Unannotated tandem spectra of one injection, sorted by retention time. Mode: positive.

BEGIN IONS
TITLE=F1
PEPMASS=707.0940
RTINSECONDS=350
102.0680 21
117.0909 20
120.0844 13
124.0802 16
133.0865 100
144.0780 17
145.0861 18
146.0923 16
155.1005 11
156.1007 15
175.0961 13
177.1130 60
199.1448 12
221.1368 25
245.1640 10
272.1758 10
277.1249 13
394.2197 10
404.2710 10
437.2426 10
613.3217 12
658.3674 10
END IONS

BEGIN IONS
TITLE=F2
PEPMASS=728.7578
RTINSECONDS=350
101.0575 12
102.0676 13
117.0938 10
124.0786 26
129.1004 16
131.0685 15
133.0860 100
144.0774 48
166.0912 26
177.1119 64
180.1029 11
199.1309 10
215.1359 13
219.1548 10
221.1356 12
257.1907 10
349.1846 9
393.2091 11
437.2350 13
657.3687 22
701.3934 12
728.7545 32
END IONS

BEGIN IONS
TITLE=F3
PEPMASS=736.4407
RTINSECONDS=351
89.0587 9
101.0591 17
102.0669 24
103.0645 7
113.0568 16
124.0812 16
131.0705 12
133.0857 100
134.0882 17
142.0873 16
145.0837 14
146.0918 11
155.0997 21
166.0889 10
177.1115 87
197.1247 8
221.1381 29
283.1749 9
309.1927 9
525.2930 8
569.3126 7
613.3390 10
END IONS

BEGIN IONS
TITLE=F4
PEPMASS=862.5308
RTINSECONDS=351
133.0852 96
144.0768 30
166.1004 18
175.0990 25
177.1107 60
180.0959 19
188.1019 22
189.1184 18
204.0777 21
230.1321 26
302.1634 18
313.1386 21
315.2560 18
335.1993 18
437.2364 21
480.2481 20
482.2739 18
494.5026 18
503.3291 17
859.4820 100
860.4879 87
860.9795 41
END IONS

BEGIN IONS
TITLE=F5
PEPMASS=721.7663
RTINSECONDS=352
101.0601 22
102.0693 32
124.0776 17
129.0990 19
133.0858 100
146.0599 14
147.0457 14
166.0840 23
171.1062 15
177.1125 59
178.1140 15
180.1000 13
189.1130 17
197.1009 13
199.1454 23
214.0753 14
219.1200 15
221.1397 27
299.1353 16
330.1523 13
493.2762 16
702.3879 14
END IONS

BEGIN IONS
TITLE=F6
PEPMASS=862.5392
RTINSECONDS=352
101.0619 17
114.0927 15
124.0841 15
131.0705 20
133.0877 100
144.0735 14
145.0898 14
166.0896 18
177.1113 46
178.1194 23
180.1075 14
194.0963 13
208.0651 15
215.1326 17
221.1434 13
284.1996 13
349.1938 14
481.2726 19
745.4405 17
859.4935 42
860.4951 40
861.0048 42
END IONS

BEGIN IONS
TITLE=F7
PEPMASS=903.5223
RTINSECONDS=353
115.0744 6
120.0805 5
133.0860 26
134.0917 4
136.0785 4
166.0891 4
177.1124 6
187.0975 5
244.1116 4
245.1189 4
270.1883 4
303.1685 4
343.1550 4
397.2808 4
398.2842 3
448.2744 4
510.3689 6
900.2096 4
901.3615 5
901.4070 5
901.4857 4
903.5206 100
END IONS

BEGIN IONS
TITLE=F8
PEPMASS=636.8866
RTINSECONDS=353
102.0679 33
113.0621 16
124.0818 29
127.0791 15
128.1061 21
131.0743 15
133.0872 100
139.0845 17
145.0888 32
155.0996 20
156.1052 16
157.0946 17
162.1339 15
166.0893 16
175.0997 21
177.1128 58
180.1074 20
215.1397 16
265.1572 16
275.1606 17
299.1416 15
340.1901 19
END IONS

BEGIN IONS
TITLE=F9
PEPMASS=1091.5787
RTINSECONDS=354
141.0198 23
145.0519 10
159.0310 10
163.0621 32
177.0417 7
201.1672 7
203.1824 14
217.1975 11
321.0858 9
365.3233 7
405.3568 24
406.3618 8
423.3683 100
424.3716 38
425.3748 7
441.3797 18
442.3808 6
555.4108 5
573.4226 5
581.3910 6
599.4017 16
600.4039 6
END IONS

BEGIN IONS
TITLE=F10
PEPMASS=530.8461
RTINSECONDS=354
100.1131 48
114.0927 84
115.0961 10
128.1089 100
129.1114 7
142.0879 85
143.0910 7
146.1195 11
154.0900 7
156.1036 64
157.1050 9
171.1515 28
199.1458 72
200.1507 9
213.1250 20
217.1576 14
224.1678 8
241.1970 7
293.1567 16
303.1422 7
312.2327 6
326.2484 8
END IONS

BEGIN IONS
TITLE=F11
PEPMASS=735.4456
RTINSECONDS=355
101.0603 100
102.0672 18
120.0812 19
124.0840 23
128.1078 27
133.0889 92
134.0933 27
142.0930 20
145.0907 18
156.1040 40
167.1090 20
177.1147 58
229.1603 19
239.1390 21
261.1554 19
262.1138 19
277.1049 19
283.1871 18
303.1387 20
331.1442 19
385.1865 20
396.2032 20
END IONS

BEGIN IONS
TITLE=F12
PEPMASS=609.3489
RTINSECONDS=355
100.1120 9
101.0601 9
114.0922 7
115.0765 16
116.0781 10
124.0789 12
128.1087 14
133.0874 23
142.0885 12
156.1044 17
166.0899 8
177.1155 8
180.1037 100
181.1089 18
182.0823 9
227.1770 7
256.1716 8
303.1738 36
304.1747 11
406.2113 7
496.3618 8
607.3349 10
END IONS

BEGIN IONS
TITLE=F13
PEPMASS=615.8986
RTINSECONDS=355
100.1133 40
114.0922 13
128.1083 82
133.0870 30
142.0871 18
156.1036 100
172.1366 15
177.1139 26
185.1500 13
199.1462 23
210.1522 22
224.1659 70
227.1780 43
270.1843 47
293.1558 22
326.2472 12
383.2682 24
397.2855 35
495.2573 22
510.3695 30
511.3740 24
524.3827 13
END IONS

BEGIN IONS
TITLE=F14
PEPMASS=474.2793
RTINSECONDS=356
115.0767 100
116.0797 12
128.1104 4
133.0894 14
150.0965 6
156.1389 5
166.0900 6
170.1186 6
172.1337 5
177.1140 10
178.1190 5
204.1419 4
239.1039 5
241.0998 4
247.1561 10
251.2005 4
258.1707 7
289.1325 5
297.1608 4
303.1762 5
375.2052 5
461.2318 4
END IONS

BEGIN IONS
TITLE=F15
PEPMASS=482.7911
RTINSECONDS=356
115.0765 100
133.0915 20
145.1007 13
152.0709 15
159.0971 13
161.0663 17
174.0751 14
180.1023 16
189.0453 28
196.0867 28
207.0560 18
218.1030 12
227.0996 13
257.0818 11
262.1328 15
284.1407 15
331.1712 14
343.1627 11
359.1658 27
375.2028 12
382.3465 18
480.3100 12
END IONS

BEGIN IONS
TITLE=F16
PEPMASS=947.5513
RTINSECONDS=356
115.0770 11
120.0872 5
129.0554 5
133.0888 14
136.0801 7
162.0653 7
166.0844 8
177.1122 10
221.1447 6
275.7971 5
287.1754 5
303.1580 5
371.2477 6
391.1972 5
457.2867 5
479.3767 5
504.2592 7
590.6764 5
591.3417 5
945.5558 6
946.0330 5
947.5500 100
END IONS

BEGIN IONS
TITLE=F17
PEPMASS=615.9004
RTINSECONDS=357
100.1128 58
128.1084 100
142.0877 26
156.1038 98
157.1067 15
172.1337 14
199.1452 19
199.1826 11
210.1516 13
224.1678 77
227.1780 41
250.1130 13
256.1698 16
270.1846 62
271.1876 12
293.1578 14
383.2706 26
397.2855 47
398.2890 10
495.2541 17
510.3733 33
511.3764 14
END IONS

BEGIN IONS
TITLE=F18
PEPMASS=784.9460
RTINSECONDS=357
136.0780 13
199.1456 10
199.1830 45
200.1865 6
213.1638 8
227.1779 100
228.1831 15
277.1555 6
284.1439 6
312.2283 10
326.2483 58
327.2502 14
376.2274 7
385.1881 6
397.3210 6
425.3169 17
475.2941 7
489.3118 8
491.2610 12
491.7600 6
588.3829 6
698.3683 9
END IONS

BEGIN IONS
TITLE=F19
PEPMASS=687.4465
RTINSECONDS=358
100.1131 9
114.0934 28
126.0905 9
128.1073 12
133.0880 18
142.0882 71
143.0925 9
144.1036 100
145.1048 14
154.0886 9
156.1042 17
197.1313 18
199.1433 13
210.1494 9
213.1253 12
215.1396 22
222.1479 9
241.1919 15
342.2395 27
349.1416 11
425.3191 10
514.3654 10
END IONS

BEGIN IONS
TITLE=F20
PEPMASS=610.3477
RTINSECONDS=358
100.1130 14
101.0622 14
114.0928 14
115.0770 100
133.0889 62
142.0867 23
145.0845 14
156.1040 15
166.0874 16
177.1115 28
180.1042 88
181.1026 13
199.1475 15
270.1827 12
297.2261 11
303.1725 26
305.1817 12
312.2304 16
332.1367 11
525.3096 13
607.8292 13
610.3408 100
END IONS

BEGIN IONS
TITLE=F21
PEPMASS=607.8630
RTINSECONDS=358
102.0654 13
115.0769 100
124.0765 13
128.0750 12
128.1062 14
133.0874 50
134.0926 10
145.0896 15
156.0771 10
156.1024 11
175.1002 10
177.1136 24
180.1050 89
181.1077 16
195.1172 10
199.1448 11
221.1362 10
224.1662 13
247.1615 9
303.1754 35
481.2589 10
605.2814 10
END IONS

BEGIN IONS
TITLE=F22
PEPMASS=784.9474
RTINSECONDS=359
136.0773 14
159.0937 6
171.1507 9
199.1460 12
199.1835 51
200.1853 8
213.1613 8
227.1775 100
228.1808 13
235.1473 5
256.1477 9
263.1421 8
284.1444 6
312.2354 7
326.2469 65
327.2514 11
376.2261 6
425.3176 11
489.3152 9
491.2549 9
491.7594 6
588.3813 7
END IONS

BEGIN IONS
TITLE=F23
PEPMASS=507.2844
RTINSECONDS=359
101.0601 4
102.0686 4
111.0457 5
115.0768 43
116.0782 6
133.0863 6
135.1158 4
145.0205 4
159.1040 5
163.0291 4
166.0881 5
174.0756 7
177.1123 5
196.0884 7
203.1297 5
218.0987 8
225.1699 4
244.1310 4
504.2709 10
504.7733 9
505.2820 9
507.2858 100
END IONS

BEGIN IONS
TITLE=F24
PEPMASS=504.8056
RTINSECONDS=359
102.0694 8
115.0762 100
116.0794 12
133.0872 11
144.0791 9
174.0735 18
177.1158 11
189.0463 8
193.0952 8
196.0851 10
218.1006 10
221.1411 9
233.0746 12
240.1171 12
262.1256 12
263.1288 9
277.0987 12
295.1434 9
306.1542 13
321.1335 12
453.2556 8
461.2410 11
END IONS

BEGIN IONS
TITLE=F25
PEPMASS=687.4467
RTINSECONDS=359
100.1122 18
114.0925 48
128.1073 13
142.0878 96
143.0918 11
144.1038 100
154.0886 13
156.1037 21
169.1337 9
171.1514 13
197.1316 31
199.1451 22
200.1467 10
213.1258 17
215.1431 9
222.1533 12
241.1918 10
303.1368 8
324.2315 9
342.2440 28
425.3175 12
514.3658 8
END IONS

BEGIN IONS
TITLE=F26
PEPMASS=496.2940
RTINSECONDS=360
99.0468 4
115.0768 100
116.0797 16
117.0798 4
131.0872 4
133.0887 16
159.1040 5
161.0621 7
175.1074 4
177.1144 9
179.0736 6
179.0992 6
193.0999 5
221.1449 4
247.1481 4
287.1732 7
312.2027 10
314.1776 5
332.2355 4
343.1696 9
376.2065 4
398.3483 4
END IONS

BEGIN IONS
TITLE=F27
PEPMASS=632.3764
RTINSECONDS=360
101.0595 6
110.0737 6
115.0770 100
116.0804 4
117.0910 4
124.0799 9
133.0857 39
144.0805 6
145.0841 13
155.1009 6
159.1012 8
171.1045 5
175.0980 11
177.1153 31
207.0872 5
221.1389 5
241.0970 6
275.2064 5
329.1584 7
629.3441 8
629.8557 8
630.3468 6
END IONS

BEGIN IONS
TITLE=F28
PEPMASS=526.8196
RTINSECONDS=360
100.0422 12
100.1141 23
114.0925 28
115.0761 100
126.0929 13
133.0866 22
142.0878 17
144.1036 34
154.0870 11
154.1240 17
172.1318 11
174.0747 20
196.0883 15
197.1291 15
199.1487 20
200.1382 11
210.1542 13
215.1432 15
218.1026 13
245.1920 15
262.1257 12
342.2436 13
END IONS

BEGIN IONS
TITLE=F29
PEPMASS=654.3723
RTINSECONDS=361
100.1139 3
115.0769 18
116.0793 3
128.1069 5
133.0855 6
144.0769 4
177.1162 3
189.0416 3
199.1467 3
233.0784 3
246.1183 3
277.0949 3
299.1429 3
437.2347 3
463.2615 4
525.2958 3
569.3243 4
613.3455 3
651.3582 7
651.8668 6
652.3652 7
654.3726 100
END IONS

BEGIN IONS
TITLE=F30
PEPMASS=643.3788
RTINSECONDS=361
115.0773 100
127.0767 7
128.1059 7
133.0873 29
139.0793 7
143.0811 7
146.0920 7
177.1148 28
178.1157 7
180.1026 10
199.1453 8
287.1461 7
305.1645 9
375.1992 12
376.2119 7
393.2081 8
419.2169 7
463.2511 7
481.2694 9
525.3000 7
551.3171 12
569.3220 7
END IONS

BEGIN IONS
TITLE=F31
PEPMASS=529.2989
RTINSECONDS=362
100.0409 10
100.1113 10
114.0930 12
115.0774 53
128.1088 11
142.0869 12
144.1040 34
145.1095 7
154.1225 12
156.1026 12
157.1017 8
177.1149 8
197.1302 16
199.1456 25
210.1499 10
215.1402 8
240.1647 10
245.1882 9
284.2010 10
316.2251 10
342.2430 18
529.2980 100
END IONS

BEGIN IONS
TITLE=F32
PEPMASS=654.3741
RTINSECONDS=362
101.0601 11
114.0915 9
115.0770 100
116.0812 9
131.0732 6
133.0866 30
142.0873 7
144.1063 6
145.0895 8
146.0909 6
166.0906 6
175.0983 5
177.1159 17
199.1484 11
200.1445 7
214.1343 6
317.1666 6
419.2308 7
651.3589 13
651.8657 9
652.3616 11
654.3690 87
END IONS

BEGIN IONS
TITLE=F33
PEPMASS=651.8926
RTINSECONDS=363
100.1139 6
114.0915 13
115.0764 100
116.0794 12
131.0682 5
133.0863 51
142.0891 20
144.1074 14
145.0887 10
155.1051 6
171.1530 5
175.1005 13
177.1144 20
178.1155 6
199.1451 12
213.1234 5
221.1388 10
222.1184 6
449.2425 6
451.2020 6
463.2636 6
639.3381 6
END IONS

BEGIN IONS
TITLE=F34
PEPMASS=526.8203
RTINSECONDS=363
100.0411 11
100.1125 16
114.0918 24
115.0761 100
128.1079 10
133.0874 23
142.0871 13
144.1034 27
154.1242 12
156.1026 11
157.0981 12
169.1331 12
174.0724 13
177.1148 13
197.1310 15
199.1467 20
210.1508 18
213.1268 11
215.1422 21
240.1629 20
245.1874 12
342.2423 26
END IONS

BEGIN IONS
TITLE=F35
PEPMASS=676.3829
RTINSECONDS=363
114.0944 2
115.0757 26
133.0865 7
144.0771 4
177.1153 7
192.1032 2
221.1408 3
271.0594 2
343.1638 2
437.2341 2
481.2672 2
493.2701 2
525.2878 3
526.2947 2
537.2867 3
551.3138 3
595.3401 3
625.3439 3
673.3721 8
673.8792 5
674.3760 6
676.3829 100
END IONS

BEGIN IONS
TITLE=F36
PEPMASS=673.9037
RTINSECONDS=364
115.0763 100
116.0806 13
133.0865 43
134.0904 6
146.1261 6
175.0976 7
177.1122 15
240.1609 7
277.1263 6
288.1376 7
349.1822 6
437.2466 7
449.2421 6
463.2509 8
481.2679 10
525.2913 6
535.2821 6
537.2916 6
551.3145 6
569.3228 8
581.3160 8
595.3298 10
END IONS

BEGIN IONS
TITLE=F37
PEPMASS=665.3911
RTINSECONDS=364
110.0683 6
115.0761 100
116.0803 11
133.0872 35
144.0813 10
156.1034 7
175.1006 7
177.1139 14
199.1450 9
204.0828 6
221.1417 8
297.1777 7
393.2122 10
437.2405 9
481.2690 8
493.2589 13
507.2776 11
525.2935 14
537.2926 9
551.3102 8
569.3223 7
613.3535 8
END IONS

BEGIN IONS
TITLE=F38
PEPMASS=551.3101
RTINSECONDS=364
101.0608 3
114.0903 3
115.0762 23
116.0809 3
133.0865 9
152.0572 3
174.0720 5
177.1115 5
180.1023 3
188.1011 3
196.0892 3
210.1483 3
218.1010 4
233.0664 3
247.1558 3
277.1104 3
331.1762 3
382.2888 4
494.3207 3
548.3013 7
548.8029 5
551.3104 100
END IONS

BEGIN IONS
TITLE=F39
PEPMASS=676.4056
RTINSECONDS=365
101.0607 6
102.0666 4
113.0594 3
115.0763 100
116.0823 7
133.0869 33
134.0915 4
142.0875 3
144.1016 4
145.0875 4
159.1056 6
175.0997 3
177.1136 20
192.1044 3
199.1454 4
215.1376 4
221.1407 5
266.1708 3
317.1950 3
581.3274 3
673.3690 4
673.8649 4
END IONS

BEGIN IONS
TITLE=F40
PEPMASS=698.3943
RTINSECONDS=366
115.0764 33
116.0761 5
133.0873 12
134.0896 3
166.0885 2
177.1123 5
188.1104 3
199.1439 2
261.1332 3
437.2386 4
482.2595 2
493.2646 3
525.2935 4
537.2943 3
581.3294 4
595.3412 4
625.3501 3
670.3812 3
695.3840 14
695.8862 9
696.3859 8
698.3959 100
END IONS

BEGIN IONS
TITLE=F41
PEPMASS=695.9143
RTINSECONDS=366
115.0753 100
116.0785 6
133.0868 24
142.0860 8
144.0782 7
159.1013 7
166.0912 7
175.0955 9
177.1127 18
189.1136 5
221.1452 7
343.1701 5
393.2138 6
419.2240 7
437.2364 8
481.2661 11
551.3053 8
569.3240 5
573.3408 5
581.3226 7
595.3340 6
639.3629 7
END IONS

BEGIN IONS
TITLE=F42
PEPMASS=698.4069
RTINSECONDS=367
115.0759 100
116.0817 9
131.0726 4
133.0862 52
134.0907 5
136.0772 7
145.0861 6
155.0957 4
159.1025 11
177.1113 25
178.1148 5
179.0989 5
180.1033 5
221.1410 8
227.1757 5
259.1711 4
343.1680 6
525.2875 8
569.3138 4
695.3878 15
695.9031 6
696.3886 5
END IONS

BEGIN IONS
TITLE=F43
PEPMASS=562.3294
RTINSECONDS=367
100.0396 10
100.1130 8
115.0759 100
116.0783 6
128.1095 9
133.0865 14
143.0817 8
144.1032 20
154.1241 10
156.1359 13
159.1018 11
177.1137 9
182.1165 6
199.1452 10
200.1395 6
215.1385 6
221.1416 7
228.1277 7
240.1619 13
245.1855 9
316.2281 7
413.2792 12
END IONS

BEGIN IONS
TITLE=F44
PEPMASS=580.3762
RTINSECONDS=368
100.1124 20
114.0919 62
115.0761 23
128.1077 100
129.1100 8
133.0872 9
142.0867 100
143.0906 6
156.1019 75
157.1068 10
171.1495 36
199.1447 82
200.1480 21
213.1238 20
224.1655 9
293.1538 11
303.1385 7
312.2311 15
316.2254 10
326.2465 15
406.2006 8
577.3389 9
END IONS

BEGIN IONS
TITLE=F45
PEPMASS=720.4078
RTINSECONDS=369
101.0607 3
102.0690 4
115.0758 100
116.0792 9
131.0704 4
133.0856 34
134.0920 3
145.0853 7
159.1023 4
166.0921 3
175.0966 3
177.1115 21
215.1360 4
221.1378 4
569.3181 3
595.3384 3
613.3429 4
717.3858 9
717.8835 6
718.3894 5
718.9004 4
720.4032 82
END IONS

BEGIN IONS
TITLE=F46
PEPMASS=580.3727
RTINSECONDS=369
100.1122 23
114.0910 76
115.0747 74
128.1064 93
129.1097 14
133.0850 10
142.0865 100
143.0881 13
156.1016 77
157.1014 10
171.1489 34
177.1121 11
199.1440 99
200.1461 10
213.1231 23
224.1645 11
241.1913 10
293.1559 10
303.1355 10
312.2237 10
316.2229 13
326.2416 13
END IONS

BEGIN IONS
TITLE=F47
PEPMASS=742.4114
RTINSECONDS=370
101.0568 3
115.0744 78
116.0776 7
133.0846 20
144.0765 3
145.0860 4
155.0982 4
159.0978 8
175.0936 5
177.1100 13
247.1498 3
393.2104 3
569.3064 3
581.3122 3
595.3265 3
625.3357 3
639.3515 4
669.3525 3
739.4065 10
739.9177 9
740.4030 6
742.4097 100
END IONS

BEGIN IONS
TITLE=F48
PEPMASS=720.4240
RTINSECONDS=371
115.0743 100
116.0765 6
117.0805 5
128.1026 4
131.0704 7
133.0840 41
144.0948 5
145.0853 8
146.0929 5
173.1252 5
175.0917 5
177.1099 20
179.0904 4
188.1035 5
201.1117 4
201.1289 5
215.1285 4
221.1319 6
343.1710 4
526.2870 4
717.4006 9
717.8876 8
END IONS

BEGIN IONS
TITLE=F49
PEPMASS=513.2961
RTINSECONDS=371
105.0702 11
115.0747 67
116.0768 12
130.0871 13
132.0114 15
133.0827 15
144.1007 34
145.1026 13
177.1083 12
189.0390 15
189.1634 11
231.1735 13
233.0674 27
274.1071 11
277.0946 20
310.1820 19
333.1999 20
409.1826 12
431.2129 12
481.2583 13
507.2658 10
513.2952 100
END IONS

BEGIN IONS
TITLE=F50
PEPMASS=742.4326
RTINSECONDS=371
101.0597 3
115.0743 100
116.0788 6
131.0673 4
133.0848 39
134.0869 4
145.0823 7
146.0894 3
155.0957 3
159.0973 6
166.0874 3
175.0963 5
177.1099 18
178.1083 4
215.1270 4
221.1327 6
247.1485 3
265.1611 4
299.1353 3
613.3323 4
739.3970 7
740.4033 3
END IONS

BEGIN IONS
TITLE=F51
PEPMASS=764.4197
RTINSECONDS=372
101.0581 3
115.0736 48
116.0779 4
133.0838 19
145.0838 4
159.0977 5
177.1111 12
188.0950 3
189.1079 3
221.1362 4
245.1300 3
265.1609 3
525.2840 3
569.3138 3
595.3132 3
613.3320 3
639.3610 3
657.3568 3
761.4012 14
761.9135 11
762.4171 5
764.4210 100
END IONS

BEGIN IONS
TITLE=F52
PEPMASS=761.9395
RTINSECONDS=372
115.0738 100
116.0790 6
131.0698 5
133.0848 37
145.0837 9
166.0858 8
175.0944 4
177.1088 23
178.1165 4
221.1324 7
247.1501 7
299.1362 7
353.2298 5
437.2282 5
481.2639 7
507.2705 9
525.2816 5
551.3024 6
595.3263 6
625.3353 5
657.3640 6
669.3651 4
END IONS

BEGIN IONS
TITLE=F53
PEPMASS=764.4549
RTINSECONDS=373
101.0598 4
115.0756 100
116.0784 6
117.0940 4
131.0709 5
133.0862 37
134.0883 4
145.0850 7
159.1023 4
175.0980 7
177.1119 26
178.1146 5
219.1241 6
247.1476 4
265.1685 4
299.1370 4
353.2285 4
438.2479 4
507.2691 4
761.4294 9
761.9337 5
762.4226 6
END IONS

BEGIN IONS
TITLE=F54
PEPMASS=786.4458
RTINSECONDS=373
102.0677 3
115.0763 32
116.0767 4
133.0864 18
166.0890 5
177.1125 7
211.1448 3
213.1206 3
239.1424 3
426.3088 3
437.2337 3
463.2564 3
481.2574 5
525.2918 5
551.3060 3
569.3160 4
595.3370 3
639.3529 4
783.4451 9
783.9348 6
784.4391 8
786.4478 100
END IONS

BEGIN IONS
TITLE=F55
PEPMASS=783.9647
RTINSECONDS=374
115.0761 100
117.0943 6
133.0864 38
134.0878 7
159.1032 8
166.0909 7
175.0950 7
177.1135 21
210.1487 10
211.1448 17
215.1344 9
221.1395 6
312.2314 7
393.2099 5
425.3117 12
426.3217 6
437.2417 7
507.2759 5
569.3215 6
613.3422 8
657.3776 8
757.4178 7
END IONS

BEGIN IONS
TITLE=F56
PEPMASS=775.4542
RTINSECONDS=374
115.0762 100
116.0779 8
133.0854 43
134.0902 7
145.0879 7
159.1029 12
166.0922 14
175.0972 9
177.1118 14
221.1401 9
299.1380 8
301.1590 13
475.1733 58
476.1777 15
477.1755 7
481.2626 6
569.3169 7
570.3268 7
591.3101 8
595.3349 9
639.3600 8
657.3635 8
END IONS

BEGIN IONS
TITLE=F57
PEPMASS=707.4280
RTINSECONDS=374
115.0752 5
133.0847 5
142.0851 7
200.1434 6
213.1961 7
227.1764 5
281.1877 5
287.1443 10
301.1467 10
343.1667 77
344.1667 35
345.1748 10
346.1758 7
418.1421 5
466.2366 13
467.2400 17
591.3200 100
592.3224 45
593.3260 22
594.3149 5
647.3403 6
704.3970 5
END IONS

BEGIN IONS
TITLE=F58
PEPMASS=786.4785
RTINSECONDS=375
101.0631 4
115.0777 100
116.0815 7
117.0927 4
133.0881 46
144.0797 5
145.0880 5
155.0936 4
159.1062 6
175.1014 6
177.1144 24
187.1468 8
211.1476 21
212.1476 7
215.1421 11
221.1426 5
239.1450 13
240.1474 5
425.3178 4
783.4492 8
783.9575 5
784.4575 5
END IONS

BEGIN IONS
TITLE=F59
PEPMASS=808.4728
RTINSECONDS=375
115.0777 28
116.0825 3
133.0895 14
166.0911 3
177.1165 3
221.1418 3
349.1900 3
393.2192 2
481.2678 4
525.2958 3
569.3287 3
613.3547 4
639.3602 3
657.3873 5
669.3738 4
701.4052 2
745.4435 3
771.4521 3
805.4583 4
805.9694 8
806.4637 5
808.4733 100
END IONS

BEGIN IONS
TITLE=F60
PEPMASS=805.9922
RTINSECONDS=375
115.0780 100
133.0892 51
134.0937 6
144.0798 6
145.0907 7
159.1042 7
166.0931 7
175.1003 7
177.1151 23
221.1442 7
449.2510 5
481.2793 6
507.2920 5
525.2979 8
551.3146 5
569.3391 8
591.3405 6
613.3525 11
625.3472 6
657.3826 5
683.4072 6
771.4601 7
END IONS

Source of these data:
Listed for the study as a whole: Homo sapiens, Rattus norvegicus
Acquired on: maXis
Preparation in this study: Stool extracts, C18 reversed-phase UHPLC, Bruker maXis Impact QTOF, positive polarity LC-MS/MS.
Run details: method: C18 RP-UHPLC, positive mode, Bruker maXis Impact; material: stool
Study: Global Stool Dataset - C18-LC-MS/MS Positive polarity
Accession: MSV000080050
